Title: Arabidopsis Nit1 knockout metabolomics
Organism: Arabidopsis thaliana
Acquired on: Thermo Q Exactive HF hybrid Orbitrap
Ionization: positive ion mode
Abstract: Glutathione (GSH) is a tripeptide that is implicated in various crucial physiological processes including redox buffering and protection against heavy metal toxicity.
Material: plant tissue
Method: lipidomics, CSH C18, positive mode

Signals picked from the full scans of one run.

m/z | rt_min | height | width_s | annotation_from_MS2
804.553 | 4.64 | 6.1e6 | 3 |
783.640 | 4.64 | 5.6e6 | 4 |
794.578 | 4.66 | 6.2e8 | 3 |
615.499 | 4.66 | 8.0e7 | 3 | C39H67O5+
335.258 | 4.66 | 9.4e6 | 2 |
337.274 | 4.66 | 8.9e6 | 2 |
198.641 | 4.66 | 6.1e6 | 3 |
597.488 | 4.66 | 5.5e6 | 3 |
549.488 | 4.67 | 1.1e8 | 2 | C35H65O4+
738.529 | 4.67 | 7.4e7 | 2 | PG 32:1, C38H73O10P [M+NH4]+
721.502 | 4.67 | 2.4e7 | 2 | C38H73O10P [M+H]+
799.533 | 4.68 | 2.1e7 | 3 |
822.611 | 4.68 | 6.0e6 | 3 |
744.555 | 4.68 | 1.3e8 | 3 | C41H78NO8P [M+H]+
716.568 | 4.68 | 6.8e7 | 3 | C40H78NO9+
838.572 | 4.68 | 1.1e7 | 3 |
554.515 | 4.68 | 9.5e6 | 3 | C34H68NO4+
149.024 | 4.69 | 1.7e7 | 5 | C8H5O3+
130.159 | 4.69 | 1.3e7 | 5 | C8H20N+
718.539 | 4.69 | 7.6e6 | 3 |
698.500 | 4.71 | 6.1e6 | 2 | C42H68NO7+
808.586 | 4.72 | 7.5e7 | 3 |
714.508 | 4.73 | 4.5e8 | 3 | PE 34:3, C39H72NO8P [M+H]+
764.544 | 4.73 | 6.5e7 | 3 | PG 34:2, C40H75O10P [M+NH4]+
575.504 | 4.73 | 5.8e7 | 3 |
747.518 | 4.73 | 1.6e7 | 3 | C40H76O10P+
728.524 | 4.73 | 5.0e6 | 3 | C40H75NO8P+
740.524 | 4.75 | 6.0e8 | 3 | PE 36:4, C41H74NO8P [M+H]+
984.663 | 4.75 | 8.9e6 | 3 |
185.127 | 4.75 | 6.3e6 | 3 |
770.570 | 4.77 | 2.9e7 | 4 | C43H80NO8P [M+H]+
149.024 | 4.78 | 2.1e7 | 2 | C8H5O3+
820.595 | 4.78 | 1.3e7 | 3 |
391.285 | 4.78 | 6.5e6 | 18 |
392.778 | 4.78 | 6.5e6 | 3 |
784.547 | 4.78 | 5.8e6 | 3 |
280.163 | 4.78 | 5.6e6 | 19 |
205.086 | 4.78 | 5.2e6 | 18 | C12H13O3+
399.363 | 4.79 | 9.0e6 | 3 |
825.550 | 4.80 | 6.9e6 | 3 |
279.159 | 4.83 | 3.0e7 | 18 |
186.058 | 4.83 | 1.1e7 | 11 |
905.508 | 4.83 | 5.3e6 | 3 |
702.508 | 4.83 | 1.2e7 | 3 | PE 33:2, C38H72NO8P [M+H]+
732.555 | 4.84 | 9.8e7 | 6 |
411.363 | 4.84 | 6.1e6 | 3 | C29H47O+
770.571 | 4.86 | 7.2e7 | 3 | C43H80NO8P [M+H]+
551.504 | 4.86 | 2.8e7 | 4 | C35H67O4+
740.547 | 4.86 | 1.8e7 | 3 | C38H79NO10P+
723.519 | 4.86 | 6.0e6 | 4 | C38H75O10P [M+H]+
745.500 | 4.86 | 4.9e6 | 4 | C38H75O10P [M+Na]+
850.597 | 4.89 | 6.5e6 | 3 |
603.535 | 4.90 | 7.0e6 | 3 | C39H71O4+
880.592 | 4.90 | 5.8e6 | 3 | PI 36:2, C45H83O13P [M+NH4]+
796.586 | 4.91 | 2.1e7 | 5 | C45H83NO8P+
577.520 | 4.92 | 6.2e7 | 3 | C37H69O4+
766.560 | 4.92 | 5.4e7 | 3 | PG 34:1, C40H77O10P [M+NH4]+
749.534 | 4.92 | 1.3e7 | 3 | C40H77O10P [M+H]+
771.515 | 4.92 | 5.2e6 | 3 |
466.535 | 4.94 | 1.2e7 | 3 |
780.552 | 4.94 | 9.1e6 | 3 | C42H80NO8P [M+Na]+
758.571 | 4.96 | 2.9e9 | 3 | C42H81NO8P+
189.639 | 4.96 | 3.0e7 | 3 |
189.645 | 4.96 | 2.0e7 | 3 |
189.890 | 4.96 | 1.4e7 | 3 |
189.895 | 4.96 | 9.0e6 | 3 |
717.591 | 4.97 | 6.8e6 | 4 | SM 35:1;O2, C40H81N2O6P [M+H]+
337.274 | 4.98 | 6.9e6 | 4 | C21H37O3+
934.647 | 4.99 | 9.8e7 | 4 |
936.653 | 4.99 | 1.9e7 | 4 |
630.510 | 5.00 | 9.4e6 | 3 | DG 36:6, C39H64O5 [M+NH4]+
575.504 | 5.00 | 5.0e6 | 4 | C37H67O4+
935.650 | 5.01 | 5.3e7 | 4 |
313.274 | 5.01 | 1.0e7 | 5 | C19H37O3+
690.508 | 5.01 | 6.4e6 | 7 | PE 32:1, C37H72NO8P [M+H]+
939.602 | 5.01 | 5.3e6 | 2 |
788.544 | 5.01 | 5.2e6 | 4 | PS 36:2, C42H78NO10P [M+H]+
728.524 | 5.03 | 5.3e6 | 3 |
770.579 | 5.03 | 1.4e8 | 4 |
591.499 | 5.03 | 1.6e7 | 3 |
775.534 | 5.03 | 9.8e6 | 5 |
874.618 | 5.03 | 7.4e6 | 2 |
784.586 | 5.04 | 9.6e8 | 3 |
196.143 | 5.04 | 1.0e7 | 3 |
806.567 | 5.04 | 8.9e6 | 5 |
196.149 | 5.04 | 6.7e6 | 3 |
413.378 | 5.07 | 4.6e7 | 3 |
796.594 | 5.08 | 1.1e8 | 5 |
149.024 | 5.08 | 1.9e7 | 3 | C8H5O3+
617.515 | 5.08 | 1.3e7 | 4 |
801.549 | 5.09 | 3.5e7 | 3 |
810.602 | 5.13 | 5.9e7 | 3 | C46H84NO8P [M+H]+
716.524 | 5.14 | 7.5e8 | 3 | PE 34:2, C39H74NO8P [M+H]+
746.570 | 5.14 | 1.5e7 | 4 |
179.127 | 5.14 | 7.9e6 | 3 |
575.503 | 5.14 | 6.8e6 | 3 |
730.539 | 5.14 | 6.4e6 | 3 | C40H77NO8P+
179.133 | 5.14 | 5.4e6 | 3 |
784.586 | 5.17 | 6.2e8 | 3 |
196.143 | 5.17 | 6.6e6 | 3 |
742.539 | 5.19 | 7.7e7 | 3 | PE 36:3, C41H76NO8P [M+H]+
960.663 | 5.19 | 3.8e7 | 3 |
445.368 | 5.20 | 5.9e6 | 3 | C29H49O3+
822.610 | 5.20 | 5.6e6 | 3 |
965.618 | 5.21 | 1.5e7 | 3 |
149.023 | 5.22 | 2.0e7 | 9 | C8H5O3+
919.558 | 5.22 | 8.3e6 | 4 |
907.523 | 5.24 | 2.2e8 | 6 |
430.380 | 5.24 | 1.7e7 | 3 |
577.520 | 5.24 | 1.0e7 | 5 | C37H69O4+
766.560 | 5.24 | 9.5e6 | 4 | PG 34:1, C40H77O10P [M+NH4]+
429.373 | 5.24 | 8.4e6 | 3 |
885.554 | 5.24 | 5.2e6 | 4 |
149.024 | 5.28 | 2.0e7 | 2 | C8H5O3+
772.586 | 5.29 | 4.7e7 | 3 | C43H82NO8P [M+H]+
929.504 | 5.29 | 7.3e6 | 3 |
768.555 | 5.30 | 2.1e7 | 3 |
397.383 | 5.30 | 1.7e7 | 2 |
784.549 | 5.30 | 6.0e6 | 3 |
716.524 | 5.30 | 5.9e6 | 3 | PE 34:2, C39H74NO8P [M+H]+
392.778 | 5.30 | 5.0e6 | 3 |
742.540 | 5.32 | 1.2e8 | 3 | PE 36:3, C41H76NO8P [M+H]+
798.602 | 5.32 | 2.4e7 | 3 | C45H85NO8P+
149.024 | 5.33 | 2.1e7 | 7 | C8H5O3+
764.521 | 5.33 | 5.3e6 | 3 | C41H76NO8P [M+Na]+
889.512 | 5.34 | 7.2e6 | 3 |
784.591 | 5.34 | 4.9e6 | 5 |
734.571 | 5.36 | 1.7e7 | 3 |
915.602 | 5.38 | 1.6e7 | 4 |
910.647 | 5.38 | 9.5e6 | 4 |
637.481 | 5.40 | 1.5e7 | 2 | C39H66O5 [M+Na]+
632.526 | 5.41 | 7.8e7 | 2 | DG 36:5, C39H66O5 [M+NH4]+
782.568 | 5.42 | 9.6e6 | 3 |
760.586 | 5.45 | 5.7e8 | 4 | C42H82NO8P [M+H]+
936.663 | 5.45 | 3.8e7 | 3 |
579.535 | 5.45 | 3.2e7 | 3 | C37H71O4+
768.575 | 5.45 | 2.1e7 | 3 | PG 34:0, C40H79O10P [M+NH4]+
730.539 | 5.45 | 7.8e6 | 3 | PE 35:2, C40H76NO8P [M+H]+
751.549 | 5.45 | 6.7e6 | 3 |
190.143 | 5.45 | 6.0e6 | 4 |
772.594 | 5.45 | 1.2e8 | 3 |
313.274 | 5.45 | 9.5e6 | 3 | C19H37O3+
339.290 | 5.45 | 8.6e6 | 3 | C21H39O3+
575.504 | 5.45 | 7.2e6 | 3 | C37H67O4+
777.549 | 5.47 | 1.9e7 | 4 |
941.618 | 5.47 | 6.5e6 | 6 |
907.523 | 5.54 | 5.3e7 | 2 |
149.024 | 5.54 | 2.7e7 | 7 | C8H5O3+
798.610 | 5.54 | 1.9e7 | 3 |
803.565 | 5.54 | 1.8e7 | 3 |
494.566 | 5.57 | 6.8e7 | 4 | C34H72N+
740.547 | 5.57 | 5.3e6 | 3 |
905.580 | 5.57 | 5.9e6 | 3 |
808.583 | 5.58 | 2.1e7 | 5 |
196.647 | 5.58 | 5.1e6 | 4 |
786.602 | 5.59 | 4.9e8 | 4 | C44H85NO8P+
812.617 | 5.62 | 3.3e7 | 3 | C46H87NO8P+
149.024 | 5.62 | 2.0e7 | 4 | C8H5O3+
718.539 | 5.62 | 1.9e7 | 3 | PE 34:1, C39H76NO8P [M+H]+
967.634 | 5.62 | 6.1e6 | 3 |
149.024 | 5.65 | 2.1e7 | 2 | C8H5O3+
803.566 | 5.66 | 1.7e7 | 3 |
798.610 | 5.66 | 7.7e6 | 3 |
891.528 | 5.72 | 1.5e7 | 4 |
749.624 | 5.74 | 9.6e6 | 4 | C53H81O2+
784.661 | 5.76 | 2.2e7 | 3 |
744.555 | 5.76 | 8.3e7 | 3 |
149.024 | 5.76 | 3.2e7 | 7 | C8H5O3+
774.602 | 5.76 | 1.4e7 | 3 |
766.537 | 5.76 | 9.3e6 | 4 |
391.285 | 5.76 | 9.2e6 | 17 |
532.440 | 5.76 | 5.5e6 | 5 |
812.618 | 5.78 | 9.6e6 | 3 | C46H87NO8P+
149.024 | 5.81 | 2.3e7 | 3 | C8H5O3+
613.481 | 5.84 | 3.3e7 | 4 |
149.024 | 5.84 | 2.7e7 | 9 | C8H5O3+
608.526 | 5.85 | 9.0e7 | 4 |
636.553 | 5.85 | 5.0e6 | 4 |
634.541 | 5.87 | 3.8e7 | 3 |
639.497 | 5.87 | 1.2e7 | 4 |
663.455 | 5.89 | 1.4e8 | 4 |
680.481 | 5.89 | 6.6e7 | 4 |
750.559 | 5.89 | 3.8e7 | 4 |
764.575 | 5.89 | 1.4e7 | 4 |
552.536 | 5.89 | 1.4e7 | 4 | Cer 35:1;O2, C35H69NO3 [M+H]+
708.514 | 5.89 | 1.2e7 | 4 |
685.437 | 5.91 | 9.5e6 | 3 |
779.566 | 5.96 | 5.5e7 | 4 |
774.610 | 5.96 | 5.3e7 | 3 |
313.274 | 5.96 | 5.7e6 | 3 | C19H37O3+
149.024 | 5.98 | 2.4e7 | 3 | C8H5O3+
130.159 | 5.98 | 1.7e7 | 72 | C8H20N+
186.058 | 5.99 | 1.3e7 | 58 |
938.679 | 6.01 | 5.5e6 | 4 |
149.024 | 6.03 | 2.4e7 | 3 | C8H5O3+
943.634 | 6.03 | 1.2e7 | 5 |
550.630 | 6.03 | 8.8e6 | 3 |
784.662 | 6.07 | 6.4e6 | 4 |
788.618 | 6.08 | 5.7e7 | 3 | C44H87NO8P+
816.657 | 6.08 | 1.5e7 | 6 |
149.024 | 6.10 | 2.4e7 | 5 | C8H5O3+
864.655 | 6.12 | 1.1e7 | 6 |
842.673 | 6.13 | 4.5e7 | 3 |
885.554 | 6.13 | 3.9e7 | 3 |
680.620 | 6.13 | 6.4e6 | 5 | C42H82NO5+
893.544 | 6.18 | 5.5e8 | 6 |
892.537 | 6.18 | 5.1e7 | 5 |
223.382 | 6.18 | 5.8e6 | 6 |
522.598 | 6.23 | 2.5e7 | 3 |
768.579 | 6.23 | 1.5e7 | 4 |
814.633 | 6.24 | 8.6e6 | 3 | C46H88NO8P [M+H]+
844.608 | 6.24 | 7.5e6 | 4 | PS 40:2, C46H86NO10P [M+H]+
149.024 | 6.28 | 2.4e7 | 7 | C8H5O3+
679.619 | 6.28 | 1.1e7 | 4 |
784.661 | 6.28 | 7.5e6 | 6 |
697.630 | 6.28 | 6.4e6 | 4 |
885.554 | 6.29 | 8.5e6 | 4 |
575.504 | 6.33 | 5.0e6 | 4 | C37H67O4+
610.541 | 6.33 | 1.2e8 | 4 |
615.496 | 6.33 | 5.1e7 | 4 |
313.274 | 6.33 | 4.9e6 | 4 | C19H37O3+
149.024 | 6.35 | 2.3e7 | 3 | C8H5O3+
641.512 | 6.39 | 8.2e6 | 4 | C39H70O5 [M+Na]+
636.557 | 6.40 | 1.3e7 | 5 | DG 36:3, C39H70O5 [M+NH4]+
772.586 | 6.41 | 9.9e6 | 3 |
442.405 | 6.43 | 6.0e6 | 3 |
870.623 | 6.43 | 5.2e6 | 6 | PS 42:3, C48H88NO10P [M+H]+
149.024 | 6.44 | 2.6e7 | 10 | C8H5O3+
580.546 | 6.44 | 7.6e6 | 5 |
565.567 | 6.47 | 9.2e6 | 4 |
915.526 | 6.47 | 6.7e6 | 5 |
893.544 | 6.48 | 7.5e7 | 4 |
636.557 | 6.51 | 1.1e7 | 3 | DG 36:3, C39H70O5 [M+NH4]+
641.513 | 6.52 | 5.4e6 | 3 |
149.024 | 6.59 | 3.4e7 | 5 | C8H5O3+
569.436 | 6.59 | 6.5e6 | 7 | C40H57O2+
301.141 | 6.59 | 5.7e6 | 11 |
680.620 | 6.61 | 8.2e6 | 4 | C42H81NO5 [M+H]+
798.602 | 6.61 | 6.0e6 | 3 | PE 40:3, C45H84NO8P [M+H]+
545.509 | 6.62 | 1.3e7 | 3 |
149.024 | 6.64 | 2.7e7 | 8 | C8H5O3+
789.616 | 6.68 | 1.4e7 | 4 |
784.661 | 6.70 | 3.5e7 | 4 |
749.624 | 6.70 | 2.8e7 | 4 |
870.704 | 6.71 | 5.2e6 | 5 |
548.505 | 6.74 | 6.4e7 | 4 | C35H66NO3+
844.689 | 6.75 | 4.5e7 | 3 | C48H93NO10 [M+H]+
866.670 | 6.75 | 2.0e7 | 3 | C48H93NO10 [M+Na]+
682.636 | 6.75 | 7.0e6 | 3 | C42H84NO5+
869.559 | 6.76 | 1.6e7 | 3 |
553.441 | 6.84 | 8.0e6 | 5 |
612.557 | 6.85 | 1.0e7 | 3 | DG 34:1, C37H70O5 [M+NH4]+
617.512 | 6.85 | 6.3e6 | 3 |
872.638 | 6.86 | 8.2e6 | 5 |
149.024 | 6.96 | 3.3e7 | 23 | C8H5O3+
301.141 | 6.96 | 7.6e6 | 17 |
638.573 | 7.00 | 9.6e6 | 4 | DG 36:2, C39H72O5 [M+NH4]+
643.528 | 7.00 | 7.7e6 | 4 |
826.634 | 7.02 | 1.0e7 | 4 | PE 42:3, C47H88NO8P [M+H]+
800.618 | 7.07 | 2.0e7 | 4 | PE 40:2, C45H86NO8P [M+H]+
784.661 | 7.12 | 5.0e6 | 4 |
149.024 | 7.15 | 2.9e7 | 10 | C8H5O3+
593.599 | 7.15 | 6.9e6 | 3 |
782.645 | 7.23 | 8.2e6 | 3 |
747.608 | 7.23 | 7.3e6 | 3 |
893.556 | 7.23 | 1.2e7 | 8 |
871.653 | 7.23 | 7.4e6 | 5 |
827.636 | 7.24 | 5.2e6 | 5 |
871.575 | 7.26 | 1.2e9 | 5 |
217.890 | 7.26 | 1.3e7 | 5 |
826.633 | 7.26 | 1.1e7 | 5 | PE 42:3, C47H88NO8P [M+H]+
217.896 | 7.26 | 8.0e6 | 5 |
218.140 | 7.26 | 7.7e6 | 5 |
682.635 | 7.29 | 1.2e7 | 4 | C42H83NO5 [M+H]+
149.024 | 7.34 | 2.7e7 | 4 | C8H5O3+
508.546 | 7.39 | 1.4e7 | 4 |
894.702 | 7.39 | 8.3e6 | 3 |
747.609 | 7.39 | 5.5e6 | 8 |
832.242 | 7.41 | 8.4e7 | 3 |
872.718 | 7.41 | 3.3e7 | 4 |
854.689 | 7.41 | 3.0e7 | 4 | C53H92NO7+
614.573 | 7.43 | 3.7e7 | 4 | DG 34:0, C37H72O5 [M+NH4]+
149.024 | 7.43 | 3.1e7 | 7 | C8H5O3+
613.572 | 7.43 | 8.1e6 | 4 |
782.646 | 7.43 | 7.8e6 | 10 |
871.575 | 7.44 | 4.0e8 | 4 |
648.609 | 7.44 | 6.5e7 | 4 |
579.535 | 7.44 | 2.3e7 | 4 | C37H71O4+
619.528 | 7.44 | 1.2e7 | 5 |
893.556 | 7.45 | 1.4e7 | 4 |
149.024 | 7.51 | 2.9e7 | 3 | C8H5O3+
666.641 | 7.57 | 7.7e6 | 3 | C42H84NO4+
149.024 | 7.57 | 2.8e7 | 4 | C8H5O3+
301.141 | 7.57 | 6.9e6 | 10 |
768.667 | 7.69 | 1.5e8 | 4 |
751.640 | 7.69 | 6.5e6 | 4 | C53H83O2+
828.649 | 7.69 | 5.2e7 | 4 | PE 42:2, C47H90NO8P [M+H]+
773.621 | 7.69 | 7.3e6 | 4 |
850.631 | 7.69 | 5.0e6 | 4 | C47H90NNaO8P+
149.024 | 7.72 | 3.8e7 | 9 | C8H5O3+
648.609 | 7.72 | 6.5e7 | 4 |
613.572 | 7.72 | 6.0e6 | 4 |
301.141 | 7.81 | 8.9e6 | 6 |
149.024 | 7.86 | 2.7e7 | 2 | C8H5O3+
861.659 | 7.86 | 8.1e6 | 5 |
856.704 | 7.87 | 2.2e7 | 3 |
668.656 | 7.87 | 8.3e6 | 3 |
149.024 | 7.89 | 3.3e7 | 6 | C8H5O3+
906.261 | 7.94 | 2.0e8 | 4 |
149.024 | 8.01 | 2.9e7 | 3 | C8H5O3+
536.577 | 8.03 | 1.4e7 | 4 |
642.604 | 8.08 | 1.1e8 | 3 | DG 36:0, C39H76O5 [M+NH4]+
607.567 | 8.08 | 6.6e7 | 4 | C39H75O4+
647.559 | 8.08 | 3.5e7 | 5 |
814.672 | 8.08 | 3.0e7 | 3 |
341.305 | 8.08 | 1.0e7 | 3 | C21H41O3+
818.688 | 8.08 | 6.0e6 | 3 | C50H92NO7+
149.024 | 8.12 | 3.1e7 | 7 | C8H5O3+
149.024 | 8.15 | 3.0e7 | 3 | C8H5O3+
301.141 | 8.15 | 7.8e6 | 6 |
694.672 | 8.21 | 6.1e6 | 4 |
832.704 | 8.29 | 4.5e7 | 4 | C51H94NO7+
397.383 | 8.29 | 2.1e7 | 3 |
856.680 | 8.29 | 1.1e7 | 3 | PE 44:2, C49H94NO8P [M+H]+
537.445 | 8.31 | 8.1e7 | 4 |
536.438 | 8.31 | 5.5e7 | 4 |
837.659 | 8.31 | 1.0e7 | 4 |
581.436 | 8.31 | 8.5e6 | 4 | C41H57O2+
535.431 | 8.31 | 6.1e6 | 4 |
716.672 | 8.35 | 5.1e8 | 5 |
681.635 | 8.35 | 4.6e7 | 5 |
721.626 | 8.35 | 3.8e7 | 3 |
698.661 | 8.35 | 2.0e7 | 5 |
179.164 | 8.35 | 5.3e6 | 5 |
149.024 | 8.37 | 3.5e7 | 9 | C8H5O3+
980.280 | 8.41 | 2.4e8 | 3 |
864.634 | 8.49 | 4.9e7 | 4 |
886.615 | 8.49 | 1.0e7 | 4 |
149.024 | 8.53 | 3.8e7 | 6 | C8H5O3+
812.657 | 8.53 | 1.9e7 | 3 |
890.725 | 8.53 | 1.6e7 | 3 |
895.680 | 8.53 | 6.7e6 | 3 |
817.612 | 8.53 | 6.1e6 | 4 |
795.630 | 8.53 | 5.8e6 | 3 |
149.024 | 8.59 | 4.3e7 | 6 | C8H5O3+
149.024 | 8.69 | 3.3e7 | 2 | C8H5O3+
768.666 | 8.71 | 3.1e7 | 4 |
773.621 | 8.71 | 5.6e6 | 4 |
149.024 | 8.76 | 4.1e7 | 6 | C8H5O3+
654.656 | 8.76 | 9.9e6 | 3 | C45H84NO+
149.024 | 8.81 | 3.3e7 | 2 | C8H5O3+
1054.299 | 8.86 | 1.9e8 | 4 |
149.024 | 8.89 | 3.3e7 | 6 | C8H5O3+
892.740 | 8.92 | 3.9e7 | 3 | TG 54:8, C57H94O6 [M+NH4]+
897.695 | 8.92 | 1.2e7 | 4 | C57H94O6 [M+Na]+
149.024 | 8.96 | 3.3e7 | 6 | C8H5O3+
301.141 | 9.01 | 9.8e6 | 22 |
149.024 | 9.06 | 3.1e7 | 4 | C8H5O3+
784.735 | 9.13 | 3.2e8 | 3 |
149.024 | 9.13 | 3.5e7 | 5 | C8H5O3+
749.697 | 9.13 | 2.4e7 | 3 |
766.724 | 9.13 | 9.9e6 | 3 |
789.689 | 9.14 | 1.6e7 | 3 |
149.024 | 9.18 | 3.1e7 | 2 | C8H5O3+
149.024 | 9.22 | 3.2e7 | 6 | C8H5O3+
301.141 | 9.22 | 1.0e7 | 5 |
125.588 | 9.27 | 7.5e6 | 3 |
125.477 | 9.27 | 7.3e6 | 3 |
125.366 | 9.27 | 6.4e6 | 3 |
1128.318 | 9.27 | 1.8e8 | 3 |
766.651 | 9.29 | 2.3e8 | 5 |
771.606 | 9.29 | 1.1e7 | 4 |
894.756 | 9.31 | 4.5e7 | 3 |
749.624 | 9.31 | 7.6e6 | 4 | C53H81O2+
149.024 | 9.33 | 3.6e7 | 3 | C8H5O3+
899.711 | 9.33 | 1.2e7 | 4 |
868.740 | 9.33 | 1.1e7 | 3 | TG 52:6, C55H94O6 [M+NH4]+
896.762 | 9.33 | 1.0e7 | 3 |
149.024 | 9.42 | 3.7e7 | 10 | C8H5O3+
149.024 | 9.55 | 4.5e7 | 4 | C8H5O3+
722.719 | 9.56 | 1.3e7 | 3 | C50H92NO+
149.024 | 9.70 | 3.6e7 | 2 | C8H5O3+
875.711 | 9.70 | 5.1e6 | 4 | C55H96O6 [M+Na]+
870.756 | 9.71 | 1.3e7 | 4 |
896.772 | 9.72 | 2.3e7 | 5 | TG 54:6, C57H98O6 [M+NH4]+
901.727 | 9.72 | 8.6e6 | 5 | C57H98NaO6+
149.024 | 9.73 | 3.9e7 | 2 | C8H5O3+
149.024 | 9.79 | 3.8e7 | 4 | C8H5O3+
922.787 | 9.82 | 7.9e6 | 4 | TG 56:7, C59H100O6 [M+NH4]+
149.024 | 9.85 | 3.5e7 | 4 | C8H5O3+
852.797 | 9.86 | 8.2e6 | 4 |
690.620 | 9.91 | 7.7e6 | 4 |
709.591 | 9.93 | 8.3e6 | 3 |
395.368 | 9.93 | 5.3e6 | 4 |
149.024 | 9.94 | 4.8e7 | 4 | C8H5O3+
409.383 | 9.94 | 1.7e7 | 3 | C30H49+
704.635 | 9.94 | 1.2e7 | 3 | C48H82NO2+
149.024 | 10.01 | 4.3e7 | 3 | C8H5O3+
301.141 | 10.01 | 1.4e7 | 24 |
149.024 | 10.06 | 4.4e7 | 3 | C8H5O3+
